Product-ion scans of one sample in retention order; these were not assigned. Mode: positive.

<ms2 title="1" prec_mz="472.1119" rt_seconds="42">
<mz>123.045 139.038 140.042 147.045 165.055 207.063 273.076 291.086 292.091</mz>
<y>31 100 8 11 21 11 5 52 5</y>
</ms2>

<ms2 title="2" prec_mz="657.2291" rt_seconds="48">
<mz>146.058 188.071 189.074 205.097 291.088</mz>
<y>7 100 12 37 5</y>
</ms2>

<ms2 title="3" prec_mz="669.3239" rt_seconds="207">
<mz>228.135 233.128 261.125 292.129 293.110 310.142 360.190 622.028 623.034 669.322</mz>
<y>13 31 59 14 12 12 16 100 19 21</y>
</ms2>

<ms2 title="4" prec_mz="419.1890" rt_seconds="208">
<mz>255.065 256.070 419.189</mz>
<y>100 13 12</y>
</ms2>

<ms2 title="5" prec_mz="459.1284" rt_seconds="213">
<mz>139.039 161.016 217.124 237.030 245.117 263.131 281.139 303.049 323.078 459.125</mz>
<y>13 5 10 6 7 6 14 5 9 100</y>
</ms2>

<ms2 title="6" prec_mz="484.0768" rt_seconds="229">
<mz>185.043 303.047 304.055 324.024 325.031 326.035 359.006 377.021 395.028 396.029</mz>
<y>28 34 11 74 100 9 20 62 70 14</y>
</ms2>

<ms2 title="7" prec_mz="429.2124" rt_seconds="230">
<mz>95.085 119.088 123.081 135.116 149.097 187.062 189.125 207.137 271.059 272.059</mz>
<y>20 9 13 13 19 9 10 29 100 8</y>
</ms2>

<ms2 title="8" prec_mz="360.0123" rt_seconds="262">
<mz>112.111 189.127 246.186 269.155 273.198 274.180 291.207 344.270 345.257 346.256</mz>
<y>15 20 26 24 88 31 42 100 82 21</y>
</ms2>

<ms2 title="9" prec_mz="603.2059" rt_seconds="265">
<mz>137.023 165.092 377.065 403.041 409.148 410.152 541.208 587.107 603.205</mz>
<y>9 3 3 3 15 5 7 3 100</y>
</ms2>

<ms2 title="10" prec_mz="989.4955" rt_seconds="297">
<mz>141.017 145.047 163.059 203.178 435.327 441.338 453.337 454.341 471.345 472.348</mz>
<y>10 12 26 14 17 14 100 32 88 26</y>
</ms2>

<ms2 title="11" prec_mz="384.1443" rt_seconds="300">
<mz>105.034 146.061 158.061 191.086 193.101 219.080 236.106 246.092 264.103 265.105</mz>
<y>7 5 16 11 5 10 26 7 100 14</y>
</ms2>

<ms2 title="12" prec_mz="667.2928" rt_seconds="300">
<mz>423.083 441.082 497.083 498.081 539.101 540.004 557.097 621.952 622.028 623.027</mz>
<y>12 8 15 6 7 6 7 8 100 16</y>
</ms2>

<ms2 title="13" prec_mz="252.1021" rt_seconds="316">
<mz>156.044 166.079 178.079 179.086 180.086 206.097 207.079 234.089</mz>
<y>6 7 52 100 11 23 6 7</y>
</ms2>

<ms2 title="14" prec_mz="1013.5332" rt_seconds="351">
<mz>147.064 177.163 203.181 405.352 406.353 423.364 424.364 493.364 511.379 512.381</mz>
<y>15 15 15 17 14 100 44 27 21 14</y>
</ms2>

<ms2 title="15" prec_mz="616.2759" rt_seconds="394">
<mz>155.010 263.238 265.008 283.019 337.274 338.278 439.223 457.232 473.199</mz>
<y>8 6 11 27 100 25 18 10 5</y>
</ms2>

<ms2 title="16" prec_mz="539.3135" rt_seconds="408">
<mz>86.097 104.107 146.982 337.275 473.198 483.249 484.252 502.330 539.315</mz>
<y>4 32 16 12 5 100 15 6 5</y>
</ms2>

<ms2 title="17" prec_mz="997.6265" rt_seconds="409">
<mz>104.108 184.073 520.342 521.343 522.346</mz>
<y>6 14 100 26 4</y>
</ms2>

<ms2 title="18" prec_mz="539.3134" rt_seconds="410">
<mz>86.098 104.107 146.981 337.273 473.200 483.248 484.253 537.304</mz>
<y>4 31 15 14 5 100 18 8</y>
</ms2>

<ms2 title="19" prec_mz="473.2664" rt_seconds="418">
<mz>195.003 308.944 313.274 314.279 364.971 415.223 433.233 434.236 449.198 467.207</mz>
<y>11 7 43 7 6 7 100 14 18 11</y>
</ms2>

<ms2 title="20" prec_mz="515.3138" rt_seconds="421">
<mz>86.097 104.108 146.982 313.274 459.249 460.251 478.328</mz>
<y>4 32 17 21 100 16 6</y>
</ms2>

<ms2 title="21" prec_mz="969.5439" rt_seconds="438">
<mz>129.054 141.018 147.066 159.029 217.195 405.352 423.363 424.363 467.383 599.407</mz>
<y>8 11 11 10 11 30 100 29 12 9</y>
</ms2>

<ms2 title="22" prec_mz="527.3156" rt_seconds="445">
<mz>84.043 90.038 119.016 120.019 130.050 136.043 202.053 247.075 248.060 265.085</mz>
<y>7 9 100 10 57 32 28 15 8 34</y>
</ms2>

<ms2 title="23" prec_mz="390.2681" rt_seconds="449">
<mz>167.054 207.032 223.065 224.066 225.043 226.044 227.040 299.061 300.063 326.270</mz>
<y>13 14 53 12 100 20 12 38 11 17</y>
</ms2>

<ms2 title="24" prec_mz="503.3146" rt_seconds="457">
<mz>90.036 119.016 130.050 131.052 136.044 202.054 247.076 248.061 265.086 461.263</mz>
<y>9 100 66 8 23 37 18 11 34 9</y>
</ms2>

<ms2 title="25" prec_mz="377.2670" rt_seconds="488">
<mz>109.100 131.002 149.012 167.027 319.195 337.205 338.206 375.297 377.269</mz>
<y>3 9 10 3 6 14 8 4 100</y>
</ms2>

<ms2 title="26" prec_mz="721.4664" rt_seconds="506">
<mz>275.201 313.275 349.238 507.405 508.409 547.436 587.469 588.470 605.476 606.483</mz>
<y>28 15 10 100 26 20 57 23 17 10</y>
</ms2>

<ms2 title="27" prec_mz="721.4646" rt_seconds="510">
<mz>239.237 257.190 275.200 313.274 507.406 508.409 547.435 587.469 588.475 605.479</mz>
<y>12 13 22 18 100 27 24 57 19 25</y>
</ms2>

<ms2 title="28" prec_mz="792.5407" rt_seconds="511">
<mz>184.074 185.076 275.201 531.442 535.436 536.436 615.496 616.502 633.513 789.616</mz>
<y>100 8 8 5 14 5 14 7 6 5</y>
</ms2>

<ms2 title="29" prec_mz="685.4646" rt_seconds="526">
<mz>313.276 317.207 335.220 389.232 391.247 683.360 683.448 685.465</mz>
<y>3 4 4 2 5 3 38 100</y>
</ms2>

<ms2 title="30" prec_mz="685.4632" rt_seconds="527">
<mz>317.211 333.200 335.223 336.222 389.229 391.250 682.424 683.451 685.466</mz>
<y>3 3 2 2 3 4 2 23 100</y>
</ms2>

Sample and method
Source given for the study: food metagenome
Mass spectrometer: maXis
Material: food and beverage
Method: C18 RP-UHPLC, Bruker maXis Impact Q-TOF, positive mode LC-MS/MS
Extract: ethanol
Project: Global Foodomics dataset 3500
Accession: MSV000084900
